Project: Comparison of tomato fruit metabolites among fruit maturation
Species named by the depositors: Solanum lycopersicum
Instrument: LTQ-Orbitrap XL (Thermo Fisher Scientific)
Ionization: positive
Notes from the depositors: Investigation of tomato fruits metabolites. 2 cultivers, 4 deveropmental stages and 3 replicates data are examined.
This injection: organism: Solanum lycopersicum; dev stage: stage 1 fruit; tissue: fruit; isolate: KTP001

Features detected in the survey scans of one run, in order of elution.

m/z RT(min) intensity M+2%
578.097 44.10 3.4e4 -
327.126 44.14 4.6e4 -
352.321 44.17 3.7e4 -
235.177 44.20 5.4e4 -
577.992 44.20 4.3e4 -
132.004 44.23 7.9e4 -
327.141 44.23 5.9e4 -
327.137 44.26 3.4e4 -
478.293 44.29 1.1e5 -
200.201 44.29 5.1e4 -
327.131 44.33 4.8e4 -
280.263 44.36 1.4e5 -
577.834 44.42 3.6e4 -
199.294 44.45 7.1e4 -
577.986 44.45 4.7e4 -
577.758 44.45 3.5e4 -
235.184 44.48 8.1e4 -
235.176 44.48 6.2e4 -
199.292 44.51 6.2e4 -
577.896 44.54 4.4e4 -
327.144 44.61 5.0e4 -
577.653 44.61 3.5e4 -
577.923 44.64 3.8e4 -
199.298 44.80 5.7e4 -
577.700 44.80 3.3e4 -
327.134 44.83 6.3e4 -
577.633 44.83 4.1e4 -
577.572 44.86 3.6e4 -
327.122 44.89 4.5e4 -
199.296 44.95 7.6e4 -
327.130 44.99 4.8e4 -
577.850 44.99 4.1e4 -
577.773 44.99 3.9e4 -
199.298 45.08 7.7e4 -
327.136 45.08 5.7e4 -
578.108 45.08 4.1e4 -
478.293 45.11 9.3e4 -
578.134 45.11 4.2e4 -
257.138 45.11 3.8e4 -
130.526 45.11 3.6e4 -
235.184 45.17 8.6e4 -
327.143 45.17 4.8e4 -
199.299 45.24 7.4e4 -
577.926 45.24 3.4e4 -
577.997 45.27 3.3e4 -
327.106 45.33 5.0e4 -
327.096 45.36 4.6e4 -
520.340 45.40 1.8e5 -
577.792 45.40 3.5e4 -
577.942 45.43 4.5e4 -
103.095 45.46 9.1e4 -
235.186 45.46 6.3e4 -
235.174 45.46 5.3e4 -
179.107 45.46 3.8e4 -
327.120 45.49 5.5e4 -
577.870 45.55 4.5e4 -
633.494 45.62 4.7e4 -
578.198 45.71 3.9e4 -
578.304 45.80 4.7e4 -
281.267 45.84 5.5e4 -
235.170 45.84 3.6e4 -
235.175 45.87 7.1e4 -
199.301 45.87 6.8e4 -
235.176 45.90 7.6e4 -
343.332 45.90 4.5e4 -
578.174 45.93 3.4e4 -
578.183 45.96 4.1e4 -
263.237 45.99 4.2e4 -
578.236 46.03 3.7e4 -
199.302 46.09 6.8e4 -
350.305 46.18 4.6e4 -
520.340 46.21 1.4e5 -
327.107 46.25 6.2e4 -
199.303 46.31 6.5e4 -
251.201 46.37 5.8e4 -
434.262 46.41 8.1e4 -
327.111 46.41 4.1e4 -
478.316 46.41 3.4e4 -
577.849 46.41 3.3e4 -
327.116 46.44 4.2e4 -
578.160 46.44 3.9e4 -
297.242 46.47 4.2e4 -
235.189 46.47 4.0e4 -
450.285 46.53 1.2e5 -
235.177 46.53 7.2e4 -
280.263 46.53 6.5e4 -
327.122 46.63 4.4e4 -
199.304 46.66 6.5e4 -
327.106 46.66 3.5e4 -
378.044 46.69 3.3e4 -
578.004 46.69 3.3e4 -
327.099 46.72 4.4e4 -
577.991 46.72 4.1e4 -
577.942 46.78 3.3e4 -
327.128 46.82 3.9e4 -
578.119 46.85 3.5e4 -
454.293 46.91 5.4e4 -
226.217 47.04 1.5e5 -
254.102 47.04 7.8e4 -
235.168 47.04 3.6e4 -
327.101 47.10 5.5e4 -
578.044 47.10 3.3e4 -
578.135 47.13 4.2e4 -
194.081 47.16 2.6e5 -
236.092 47.26 4.5e4 -
341.316 47.26 4.2e4 -
818.914 47.29 3.9e4 -
199.299 47.32 6.5e4 -
199.297 47.38 4.7e4 -
327.108 47.38 4.1e4 -
577.896 47.42 4.0e4 -
578.114 47.45 4.1e4 -
578.021 47.54 4.0e4 -
577.971 47.54 3.3e4 -
199.302 47.64 6.8e4 -
578.082 47.64 4.1e4 -
145.050 47.67 2.0e5 -
578.069 47.67 3.3e4 -
327.104 47.70 5.8e4 -
578.107 47.70 3.6e4 -
199.303 47.73 5.4e4 -
376.045 47.79 4.0e4 -
199.305 47.82 5.5e4 -
327.116 47.86 4.2e4 -
605.250 47.86 3.5e4 -
199.310 47.89 5.0e4 -
279.232 47.95 4.2e4 -
341.316 47.98 6.1e4 -
226.217 47.98 3.8e4 -
578.397 47.98 3.3e4 -
327.111 48.01 4.9e4 -
578.410 48.01 4.1e4 -
327.118 48.05 4.4e4 -
578.260 48.05 3.4e4 -
578.202 48.08 4.4e4 -
578.123 48.08 3.4e4 -
199.307 48.11 6.1e4 -
578.234 48.11 3.5e4 -
578.322 48.14 3.5e4 -
145.050 48.27 2.4e5 -
237.087 48.27 1.3e5 -
130.526 48.27 3.7e4 -
496.340 48.30 1.5e5 -
166.086 48.30 1.2e5 -
578.057 48.33 3.7e4 -
127.039 48.40 1.6e5 -
327.120 48.40 6.5e4 -
235.188 48.43 3.7e4 -
199.309 48.49 7.3e4 -
199.307 48.59 7.0e4 -
235.184 48.62 8.9e4 -
296.258 48.65 2.3e5 -
199.305 48.68 6.6e4 -
235.177 48.71 7.3e4 -
218.081 48.71 3.3e4 -
274.165 48.77 3.4e4 -
199.309 48.87 6.0e4 -
577.990 48.87 5.3e4 -
327.109 48.87 4.7e4 -
327.116 48.96 5.6e4 -
578.003 48.96 3.3e4 -
327.112 48.99 5.1e4 -
235.177 49.03 9.0e4 -
199.310 49.06 6.5e4 -
199.312 49.18 6.4e4 -
577.864 49.22 3.4e4 -
327.130 49.25 5.7e4 -
327.137 49.28 5.7e4 -
206.081 49.28 4.0e4 -
199.314 49.37 7.0e4 -
577.857 49.40 4.1e4 -
126.055 49.43 8.0e4 -
332.331 49.43 3.3e4 -
577.944 49.47 4.2e4 -
327.124 49.50 6.6e4 -
578.004 49.50 4.6e4 -
235.175 49.63 8.0e4 -
327.128 49.63 3.8e4 -
577.818 49.63 3.4e4 -
378.045 49.66 3.6e4 -
145.050 49.69 2.1e5 -
235.185 49.69 1.0e5 -
327.137 49.69 6.3e4 -
376.048 49.69 3.6e4 -
104.107 49.85 3.9e4 -
296.258 49.91 6.3e4 -
199.317 49.91 5.5e4 -
235.186 49.94 6.1e4 -
235.173 49.94 5.5e4 -
327.151 49.94 3.3e4 -
199.312 49.97 6.8e4 -
269.247 50.00 5.4e4 -
199.315 50.07 6.4e4 -
577.722 50.07 3.7e4 -
577.680 50.07 3.6e4 -
235.176 50.23 6.3e4 -
577.794 50.23 4.3e4 -
358.368 50.26 3.4e4 -
199.317 50.29 6.4e4 -
577.950 50.29 4.0e4 -
